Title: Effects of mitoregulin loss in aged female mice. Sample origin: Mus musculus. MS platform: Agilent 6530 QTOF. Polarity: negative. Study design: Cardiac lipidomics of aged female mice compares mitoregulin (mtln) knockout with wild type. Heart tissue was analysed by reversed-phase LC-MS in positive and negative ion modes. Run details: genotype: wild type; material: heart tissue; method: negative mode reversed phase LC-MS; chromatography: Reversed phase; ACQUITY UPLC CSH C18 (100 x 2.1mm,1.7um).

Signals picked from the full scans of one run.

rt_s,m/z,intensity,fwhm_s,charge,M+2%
131,377.3,3.4e2,7,-,-
135,590.3,4.0e2,19,-,-
139,648.3,5.3e2,14,-,-
139,623.3,4.0e2,11,-,-
139,377.3,2.6e2,4,-,-
143,1035.7,5.2e2,9,1,-
145,480.3,2.6e2,4,-,-
147,583.3,4.3e2,16,-,-
147,337.1,3.8e2,10,-,-
151,398.3,3.4e2,7,-,-
152,400.3,3.6e2,8,-,-
156,445.3,4.7e2,13,-,-
157,572.4,4.2e2,9,-,-
157,575.4,4.0e2,9,-,-
161,478.3,3.6e2,12,-,-
162,380.4,3.3e2,8,-,-
164,426.4,5.1e2,14,-,-
168,436.3,4.7e2,10,-,-
168,526.4,3.3e2,7,-,-
171,297.2,4.5e2,28,-,-
177,489.3,4.7e2,19,-,-
181,565.1,3.1e2,8,-,-
184,462.3,4.6e2,12,-,-
185,318.7,3.7e2,33,-,-
189,423.3,3.2e2,11,-,-
204,344.3,3.1e2,4,-,-
210,636.3,4.9e2,16,-,-
211,508.3,3.8e2,10,-,-
216,144.1,5.4e2,13,-,-
217,370.3,5.0e2,6,-,-
218,449.3,5.0e2,10,-,-
219,564.3,4.0e2,6,-,-
221,863.5,3.9e2,3,-,-
221,763.2,4.1e2,5,-,-
223,309.3,3.6e2,6,-,-
226,653.4,4.3e2,6,-,-
228,783.3,2.9e2,4,-,-
232,467.3,3.5e2,10,-,-
233,311.2,2.7e2,6,-,-
234,318.7,2.5e2,9,-,-
235,378.3,3.9e2,14,-,-
238,711.4,5.3e2,11,-,-
239,680.3,4.0e2,30,-,-
240,723.4,2.7e2,5,-,-
241,325.2,3.2e2,10,-,-
246,463.3,5.1e2,4,-,-
249,459.2,3.2e2,4,-,-
252,1091.5,4.3e2,4,-,-
252,329.3,5.3e2,5,-,-
254,305.2,3.8e2,4,-,-
257,318.7,2.5e2,8,-,-
257,596.4,4.7e2,6,-,-
262,481.2,4.3e2,6,-,-
263,276.8,3.9e2,12,-,-
264,533.3,5.1e2,3,-,-
264,657.5,5.0e2,4,-,-
264,374.3,4.2e2,3,-,-
264,594.5,3.9e2,4,-,-
265,242.2,4.0e2,7,-,-
265,367.2,5.0e2,6,-,-
265,323.2,3.7e2,4,-,-
266,297.2,5.4e2,6,-,-
266,491.4,5.2e2,13,-,-
266,473.3,3.4e2,14,-,-
266,540.3,3.2e2,7,-,-
266,585.3,2.9e2,4,-,-
267,669.4,4.8e2,6,-,-
267,481.3,3.7e2,11,-,-
267,419.3,2.8e2,6,-,-
268,485.3,3.0e2,7,-,-
270,100.9,2.9e2,11,-,-
270,446.3,3.3e2,4,-,-
282,205.1,5.2e2,4,-,-
290,276.8,3.2e2,23,-,-
292,839.5,3.1e2,4,-,-
298,624.4,2.9e2,4,-,-
304,585.3,4.6e2,4,-,-
311,474.4,5.3e2,4,-,-
311,822.5,3.2e2,3,-,-
311,265.1,2.4e2,3,-,-
312,615.5,2.6e2,4,-,-
313,602.4,4.1e2,3,-,-
313,100.9,3.7e2,11,-,-
313,242.2,3.0e2,4,-,-
316,309.3,5.4e2,3,-,-
317,449.3,3.3e2,7,-,-
325,951.6,4.0e2,4,-,-
326,580.3,4.2e2,4,-,-
327,318.7,2.5e2,13,-,-
328,866.6,4.2e2,4,-,-
329,276.8,3.1e2,13,-,-
331,553.2,3.6e2,3,-,-
332,819.5,5.4e2,6,-,-
338,568.4,2.8e2,19,-,-
340,894.6,3.3e2,11,-,-
343,869.5,4.6e2,6,-,-
345,817.5,4.4e2,4,-,-
346,795.5,4.9e2,7,-,-
347,808.5,4.0e2,4,-,-
347,652.5,3.5e2,3,-,-
